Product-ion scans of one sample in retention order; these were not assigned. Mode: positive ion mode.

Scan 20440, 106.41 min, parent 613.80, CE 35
major [> 50 %]: 523.71, 577.09
moderate [10–50 %]: 481.38, 539.98, 550.98, 567.81, 568.74, 569.71, 587.26, 592.81, 596.07, 597.70
minor [≤ 10 %]: 320.91, 524.49, 540.76, 541.57, 567.14, 584.11

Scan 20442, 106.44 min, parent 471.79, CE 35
major [> 50 %]: 449.61, 453.29, 453.89, 457.49, 462.31
moderate [10–50 %]: 374.27, 381.86, 399.86, 402.67, 427.13, 431.69, 434.24, 435.03, 435.94, 451.35, 458.72, 461.02, 467.23

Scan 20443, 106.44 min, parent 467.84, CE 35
major [> 50 %]: 408.94
moderate [10–50 %]: 363.88
minor [≤ 10 %]: 426.35, 449.84, 451.54, 452.40, 456.13, 459.47, 464.95

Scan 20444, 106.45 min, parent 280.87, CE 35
major [> 50 %]: 265.06
moderate [10–50 %]: 262.76
minor [≤ 10 %]: 174.90, 185.22, 228.74, 263.41, 266.08, 267.54, 276.59, 280.51, 281.14

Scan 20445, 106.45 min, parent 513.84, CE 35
major [> 50 %]: 453.92
moderate [10–50 %]: 467.95, 476.91, 488.82, 492.88
minor [≤ 10 %]: 424.12, 444.68, 468.96, 473.59, 485.39, 486.42, 493.81, 495.43, 496.42, 499.51, 502.07, 504.41, 506.74

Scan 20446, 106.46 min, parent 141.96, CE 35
major [> 50 %]: 97.88
minor [≤ 10 %]: 113.83

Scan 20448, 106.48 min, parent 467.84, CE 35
major [> 50 %]: 408.83
moderate [10–50 %]: 363.89
minor [≤ 10 %]: 426.42, 446.84, 449.71, 452.09, 453.02

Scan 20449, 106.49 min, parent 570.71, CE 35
major [> 50 %]: 496.83
moderate [10–50 %]: 480.86
minor [≤ 10 %]: 476.82, 497.80, 524.88, 525.63, 527.96, 534.21, 536.55, 540.26, 547.44, 557.62

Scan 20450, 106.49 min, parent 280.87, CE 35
major [> 50 %]: 262.91, 265.09
minor [≤ 10 %]: 100.60, 248.85, 267.23, 271.51, 280.95

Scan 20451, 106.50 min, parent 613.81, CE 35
major [> 50 %]: 523.77
moderate [10–50 %]: 541.55, 565.06, 568.17, 569.65, 571.43, 576.48, 577.21, 582.19, 590.72, 592.25, 605.36
minor [≤ 10 %]: 236.78, 519.35, 549.38, 578.00, 604.57, 613.58

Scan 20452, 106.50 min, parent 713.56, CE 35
major [> 50 %]: 623.75, 639.63
moderate [10–50 %]: 398.85, 597.74, 695.47
minor [≤ 10 %]: 367.41, 485.77, 625.01, 667.73, 668.81, 674.74, 698.82

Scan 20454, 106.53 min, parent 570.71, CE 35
major [> 50 %]: 480.90, 496.80
minor [≤ 10 %]: 479.77, 482.72, 498.03, 526.46, 533.66, 536.78, 555.79, 561.63

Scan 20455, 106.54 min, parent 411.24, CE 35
major [> 50 %]: 320.90, 370.18
moderate [10–50 %]: 312.18, 349.88, 352.08, 388.15
minor [≤ 10 %]: 310.28, 321.84, 366.72, 385.77, 392.85, 397.31, 398.38, 400.17, 401.74, 407.12

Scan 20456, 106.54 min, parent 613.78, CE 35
major [> 50 %]: 523.93, 541.69
moderate [10–50 %]: 523.21, 525.37, 568.12, 568.98, 569.73, 572.70, 576.63, 577.56, 585.72
minor [≤ 10 %]: 307.15, 480.72, 555.72, 583.47, 590.07, 594.80, 595.44

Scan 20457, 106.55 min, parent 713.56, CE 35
major [> 50 %]: 623.75, 639.71, 676.94
moderate [10–50 %]: 256.88, 282.24, 608.64, 624.57, 638.65, 649.41, 698.67
minor [≤ 10 %]: 239.75, 567.69, 568.90, 595.65, 669.81, 684.75

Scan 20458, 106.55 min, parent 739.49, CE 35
major [> 50 %]: 665.58
moderate [10–50 %]: 649.64, 650.70, 711.31, 715.57
minor [≤ 10 %]: 652.81, 659.84, 668.10, 685.74, 692.38, 714.28, 720.83

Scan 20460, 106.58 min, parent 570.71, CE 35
major [> 50 %]: 480.75, 496.78
minor [≤ 10 %]: 524.75, 526.12, 537.40, 545.56, 547.71, 548.78, 549.78, 552.85, 555.94, 559.22, 561.65

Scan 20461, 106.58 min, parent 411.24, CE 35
major [> 50 %]: 320.89, 370.05
moderate [10–50 %]: 312.12
minor [≤ 10 %]: 307.08, 322.02, 349.87, 351.89, 352.91, 354.98, 368.05, 370.91, 374.19, 387.66, 392.68, 397.69, 411.26

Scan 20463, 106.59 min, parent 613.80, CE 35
major [> 50 %]: 523.83
moderate [10–50 %]: 486.97, 524.73, 539.67, 541.56, 576.25, 577.65, 591.20, 595.27, 603.44
minor [≤ 10 %]: 405.25, 412.97, 559.23, 564.26, 567.05, 569.06, 570.59, 585.76

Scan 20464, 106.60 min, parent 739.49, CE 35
major [> 50 %]: 649.71, 665.75
moderate [10–50 %]: 666.77, 702.51
minor [≤ 10 %]: 453.69, 500.40, 651.04, 697.92, 716.18

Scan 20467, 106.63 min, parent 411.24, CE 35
major [> 50 %]: 320.89, 370.07
moderate [10–50 %]: 312.15, 349.79, 399.91
minor [≤ 10 %]: 310.28, 321.84, 338.57, 352.09, 353.12, 367.89, 376.15, 387.55, 388.28, 393.03, 394.26, 396.79, 397.64

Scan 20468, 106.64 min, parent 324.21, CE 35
major [> 50 %]: 268.16
minor [≤ 10 %]: 113.42, 212.26, 223.75, 263.89, 281.39, 283.26, 314.97

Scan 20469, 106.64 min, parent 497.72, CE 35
major [> 50 %]: 453.76, 460.20, 461.34, 478.00, 483.46, 488.96
moderate [10–50 %]: 319.84, 381.07, 392.02, 398.98, 408.08, 435.74, 456.82, 480.02
minor [≤ 10 %]: 408.91

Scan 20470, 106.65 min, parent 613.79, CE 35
major [> 50 %]: 523.79
moderate [10–50 %]: 539.75, 551.88, 562.06, 567.46, 569.91, 576.89, 581.99, 586.70, 590.67, 598.08, 600.67, 601.91
minor [≤ 10 %]: 307.68, 326.65, 504.16, 541.57, 577.80

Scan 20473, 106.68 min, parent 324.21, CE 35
major [> 50 %]: 268.18
minor [≤ 10 %]: 212.14, 239.48, 263.85, 314.89

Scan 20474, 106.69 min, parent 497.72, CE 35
major [> 50 %]: 479.33, 479.98
moderate [10–50 %]: 378.96, 407.78, 424.16, 437.92, 453.94, 455.08, 460.92, 469.48, 471.58, 476.03, 480.80, 483.97, 488.29, 489.89, 490.75
minor [≤ 10 %]: 497.77

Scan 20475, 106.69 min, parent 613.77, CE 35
major [> 50 %]: 567.39, 600.65
moderate [10–50 %]: 495.90, 523.91, 530.80, 541.29, 558.39, 577.21, 584.61

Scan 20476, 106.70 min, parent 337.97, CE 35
major [> 50 %]: 295.87, 318.06, 320.07
moderate [10–50 %]: 179.85, 219.01, 226.00, 254.17, 275.75, 297.39, 308.69, 313.62, 322.94

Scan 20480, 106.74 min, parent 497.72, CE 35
major [> 50 %]: 423.43, 460.95, 469.52, 479.70
moderate [10–50 %]: 378.25, 451.55, 456.77, 459.68, 466.79, 468.41, 471.00, 474.96, 476.76, 477.94, 483.89, 484.86, 488.54
minor [≤ 10 %]: 472.94

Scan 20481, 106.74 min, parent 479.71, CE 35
major [> 50 %]: 389.81
moderate [10–50 %]: 390.89, 407.69, 434.79, 435.86, 465.57
minor [≤ 10 %]: 274.96, 317.96, 318.68, 361.90, 420.82, 443.31, 449.33, 451.92, 458.82, 461.93, 464.59, 473.54

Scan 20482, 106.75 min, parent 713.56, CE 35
major [> 50 %]: 623.86, 639.71, 645.11, 667.33
moderate [10–50 %]: 438.71, 624.70, 669.06, 698.51

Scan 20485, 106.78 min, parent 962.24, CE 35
major [> 50 %]: 274.59, 835.01, 859.52, 874.47
moderate [10–50 %]: 833.70

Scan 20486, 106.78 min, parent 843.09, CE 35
major [> 50 %]: 715.06, 796.52, 806.57, 829.27
moderate [10–50 %]: 487.95, 619.80, 713.74, 752.49, 753.47, 754.42, 761.68, 768.45, 793.93, 819.55
minor [≤ 10 %]: 673.65, 770.55, 799.62

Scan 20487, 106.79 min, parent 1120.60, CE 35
major [> 50 %]: 842.54

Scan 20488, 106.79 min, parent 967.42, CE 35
major [> 50 %]: 643.31, 902.69
minor [≤ 10 %]: 371.58

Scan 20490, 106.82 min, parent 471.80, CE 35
major [> 50 %]: 448.28, 453.83
moderate [10–50 %]: 402.24, 404.60, 412.92, 425.04, 431.66, 434.93, 449.81, 451.78, 457.30, 458.09, 462.81
minor [≤ 10 %]: 317.75, 341.60, 353.95, 427.72, 458.97

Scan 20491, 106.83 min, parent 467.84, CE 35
major [> 50 %]: 408.90
moderate [10–50 %]: 363.88
minor [≤ 10 %]: 450.01, 452.43

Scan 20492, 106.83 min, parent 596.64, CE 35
major [> 50 %]: 522.65
moderate [10–50 %]: 506.09, 506.71, 523.77, 524.63
minor [≤ 10 %]: 450.86, 492.76, 507.62, 510.73, 520.77, 525.69, 532.36, 540.04, 550.18, 552.56, 560.21, 576.42, 588.93

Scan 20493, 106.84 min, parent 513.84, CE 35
major [> 50 %]: 453.92
moderate [10–50 %]: 467.93, 486.48, 491.15
minor [≤ 10 %]: 308.92, 365.88, 425.58, 427.28, 438.56, 453.14, 455.21, 469.97, 471.23, 475.81, 477.82, 492.86, 504.94, 513.81

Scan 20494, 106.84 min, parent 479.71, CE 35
major [> 50 %]: 389.81, 434.72, 435.83
moderate [10–50 %]: 390.99, 393.04, 439.71, 452.11, 461.73
minor [≤ 10 %]: 249.58, 279.34, 361.92, 460.16

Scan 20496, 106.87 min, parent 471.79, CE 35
major [> 50 %]: 412.73, 434.37, 453.77
moderate [10–50 %]: 246.94, 261.88, 319.06, 414.17, 426.78, 427.91, 428.81, 430.53, 443.59, 451.35, 457.75

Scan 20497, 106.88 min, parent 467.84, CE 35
major [> 50 %]: 408.82
moderate [10–50 %]: 363.91
minor [≤ 10 %]: 425.98, 426.64, 439.63, 444.38, 449.47, 452.23

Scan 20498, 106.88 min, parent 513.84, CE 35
major [> 50 %]: 453.95
moderate [10–50 %]: 454.83, 456.35, 467.97, 477.41, 486.04, 505.43
minor [≤ 10 %]: 471.40, 473.00, 485.34, 486.96, 490.33, 491.46, 493.60, 500.67, 504.31

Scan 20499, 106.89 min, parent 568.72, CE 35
major [> 50 %]: 478.83, 494.84
moderate [10–50 %]: 509.63, 524.61, 531.63, 556.05, 560.30
minor [≤ 10 %]: 197.66, 368.53, 398.61, 462.79, 481.61, 493.76, 499.90, 540.37, 558.10

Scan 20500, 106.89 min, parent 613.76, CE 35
major [> 50 %]: 523.84, 576.91
moderate [10–50 %]: 539.91, 541.09, 541.74, 563.91, 565.83, 567.77, 568.79, 577.86, 584.21, 590.99, 598.90, 601.70, 604.96, 606.25
minor [≤ 10 %]: 552.59, 559.95

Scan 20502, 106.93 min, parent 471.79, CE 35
major [> 50 %]: 457.74
moderate [10–50 %]: 411.84, 421.80, 435.20, 448.98, 456.04, 463.85, 465.10
minor [≤ 10 %]: 162.31, 362.15, 365.84, 382.09, 428.74, 430.87, 442.12, 443.69, 453.74, 466.65

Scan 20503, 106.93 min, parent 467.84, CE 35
major [> 50 %]: 408.90
moderate [10–50 %]: 363.94
minor [≤ 10 %]: 422.77, 426.19, 445.34, 452.33

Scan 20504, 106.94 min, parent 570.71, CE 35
major [> 50 %]: 496.80
moderate [10–50 %]: 480.85, 552.67
minor [≤ 10 %]: 318.88, 465.64, 479.77, 481.88, 514.54, 526.05, 539.48, 542.96, 549.15

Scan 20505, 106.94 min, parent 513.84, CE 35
major [> 50 %]: 453.86
moderate [10–50 %]: 468.30, 491.06
minor [≤ 10 %]: 425.90, 454.77, 467.62, 471.81, 473.44, 477.37, 490.19, 491.82, 495.92

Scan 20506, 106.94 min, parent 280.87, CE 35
major [> 50 %]: 262.93, 265.07
moderate [10–50 %]: 188.13, 271.71
minor [≤ 10 %]: 130.92, 202.70, 204.84, 223.89, 225.22, 233.99, 235.28, 252.13, 276.23

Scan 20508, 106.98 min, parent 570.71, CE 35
major [> 50 %]: 480.87, 496.93
minor [≤ 10 %]: 436.84, 496.21, 525.11, 525.88, 545.67, 548.52, 549.22, 555.75

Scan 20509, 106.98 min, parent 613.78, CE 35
major [> 50 %]: 523.80
moderate [10–50 %]: 466.98, 541.41, 564.68, 567.25, 568.24, 576.83, 577.71, 584.97, 590.74, 600.86
minor [≤ 10 %]: 512.77, 525.70, 542.97, 552.87, 569.92, 587.64, 597.62

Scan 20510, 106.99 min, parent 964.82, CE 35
major [> 50 %]: 765.17, 874.59
moderate [10–50 %]: 608.65, 626.69, 662.79, 696.90, 773.55, 872.87

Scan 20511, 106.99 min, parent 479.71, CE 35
major [> 50 %]: 389.86, 434.81, 435.81
moderate [10–50 %]: 318.82, 406.82, 407.77, 442.09, 461.81, 465.27
minor [≤ 10 %]: 352.81, 361.29, 390.79, 408.98, 437.05, 443.35, 452.82, 456.63, 474.59

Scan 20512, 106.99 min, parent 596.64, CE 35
major [> 50 %]: 506.80, 522.78
moderate [10–50 %]: 507.78, 523.71, 524.73, 540.45, 552.10
minor [≤ 10 %]: 478.89, 493.87, 550.82, 553.02, 560.77, 573.48, 574.19, 584.02, 586.37, 588.24, 592.00

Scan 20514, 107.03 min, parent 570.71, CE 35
major [> 50 %]: 496.84
moderate [10–50 %]: 480.76
minor [≤ 10 %]: 390.86, 482.10, 525.88, 533.25, 536.48, 540.85, 546.70, 555.70, 560.50

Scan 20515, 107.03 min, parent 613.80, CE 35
major [> 50 %]: 523.77, 541.62, 577.16
moderate [10–50 %]: 517.70, 521.85, 565.84, 575.76, 584.75, 593.79, 595.98, 603.68, 604.68, 606.19
minor [≤ 10 %]: 477.68, 509.99, 551.97, 572.84, 586.59

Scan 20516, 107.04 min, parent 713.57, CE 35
major [> 50 %]: 623.76, 639.77
moderate [10–50 %]: 624.83, 666.52, 668.88, 677.33, 690.31, 691.10, 694.95, 697.20, 710.83
minor [≤ 10 %]: 568.94, 621.62, 633.87, 668.10, 672.60, 686.65

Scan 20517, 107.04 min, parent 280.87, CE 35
major [> 50 %]: 262.84, 265.08
moderate [10–50 %]: 192.71, 266.50
minor [≤ 10 %]: 137.04, 161.41, 238.11, 248.92, 271.84

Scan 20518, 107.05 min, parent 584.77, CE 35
major [> 50 %]: 496.91, 525.84
moderate [10–50 %]: 413.12, 437.10, 454.91, 478.96, 480.83, 495.04, 524.85, 538.02, 538.79, 540.51, 547.25, 560.81, 569.80, 570.44
minor [≤ 10 %]: 495.91, 510.94

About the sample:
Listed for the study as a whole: food metagenome, blank sample
Mass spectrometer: LTQ-FT (Thermo Fisher Scientific)
Run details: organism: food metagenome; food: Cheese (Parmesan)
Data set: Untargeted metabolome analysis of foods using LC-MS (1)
